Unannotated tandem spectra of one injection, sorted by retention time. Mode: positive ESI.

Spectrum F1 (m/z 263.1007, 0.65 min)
#m/z	intensidad
84.0808	0.07
87.8671	0.07
112.0755	0.07
130.0860	0.14
221.0897	0.10
244.1901	0.10
263.1011	1.00

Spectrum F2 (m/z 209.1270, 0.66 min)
#m/z	intensidad
55.0548	0.06
107.0857	0.07
110.0601	0.10
126.0918	0.07
132.9670	0.05
149.0595	0.09
149.0968	0.10
165.0506	0.12
186.9640	0.06
187.0265	0.05
191.0303	0.05
191.1171	0.06
203.9379	0.06
209.1271	1.00

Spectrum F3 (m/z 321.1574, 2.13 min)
#m/z	intensidad
58.9983	0.03
59.0015	0.03
70.0556	0.03
149.8602	0.04
203.0927	0.43
221.1037	0.17
261.1226	0.05
303.1333	0.09
321.1562	1.00

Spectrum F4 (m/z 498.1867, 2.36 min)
#m/z	intensidad
259.8999	0.07
287.9921	0.07
290.1822	0.06
295.1105	0.11
313.1183	1.00
313.1515	0.09
314.1232	0.10
339.0966	0.21
427.7312	0.06

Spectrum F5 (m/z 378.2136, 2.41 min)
#m/z	intensidad
69.4623	0.02
100.4613	0.03
119.6280	0.02
136.0618	0.14
213.2776	0.03
323.8960	0.03
378.2138	1.00

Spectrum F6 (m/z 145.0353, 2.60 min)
#m/z	intensidad
97.0077	0.06
122.0193	1.00

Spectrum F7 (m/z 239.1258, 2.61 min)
#m/z	intensidad
56.9654	0.06
104.9689	0.06
112.0503	0.09
157.1001	0.05
239.1255	1.00

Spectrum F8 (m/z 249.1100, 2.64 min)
#m/z	intensidad
81.0701	0.05
84.0809	0.04
119.0858	0.04
213.0424	0.07
231.0542	0.16
231.1488	0.05
249.1097	1.00

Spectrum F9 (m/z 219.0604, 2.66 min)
#m/z	intensidad
55.0546	0.03
81.0700	0.03
83.0858	0.05
84.0805	0.03
159.1170	0.08
175.0715	0.04
182.1538	0.09
201.0505	0.04
201.1278	0.05
209.0767	0.12
215.0602	0.03
219.0607	1.00

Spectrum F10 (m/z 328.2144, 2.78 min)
#m/z	intensidad
81.0697	0.12
165.0427	0.10
184.1330	0.18
265.0866	0.18
310.2034	0.21
311.0930	0.21
328.2152	1.00

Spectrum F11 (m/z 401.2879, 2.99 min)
#m/z	intensidad
84.0811	0.04
86.0964	0.03
160.0963	0.03
176.0170	0.03
217.7610	0.03
272.8121	0.04
308.1311	0.03
401.2877	1.00

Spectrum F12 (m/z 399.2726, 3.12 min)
#m/z	intensidad
70.0654	0.11
72.0807	0.04
84.0809	0.05
101.8771	0.03
128.0705	0.04
130.0864	0.09
160.8757	0.04
315.2912	0.03
399.2724	1.00

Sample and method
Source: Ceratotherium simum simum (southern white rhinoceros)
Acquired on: Q Exactive
Study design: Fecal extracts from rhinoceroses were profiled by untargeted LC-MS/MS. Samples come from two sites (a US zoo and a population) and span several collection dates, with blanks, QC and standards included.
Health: healthy
Method: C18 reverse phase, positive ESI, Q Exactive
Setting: zoo
Sex: female
Material: feces
Extract: methanol-water (1:1)
Latitude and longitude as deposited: 32.88 N, 117.23 W
Dataset: SD Zoo - Rhino fecal samples 2019
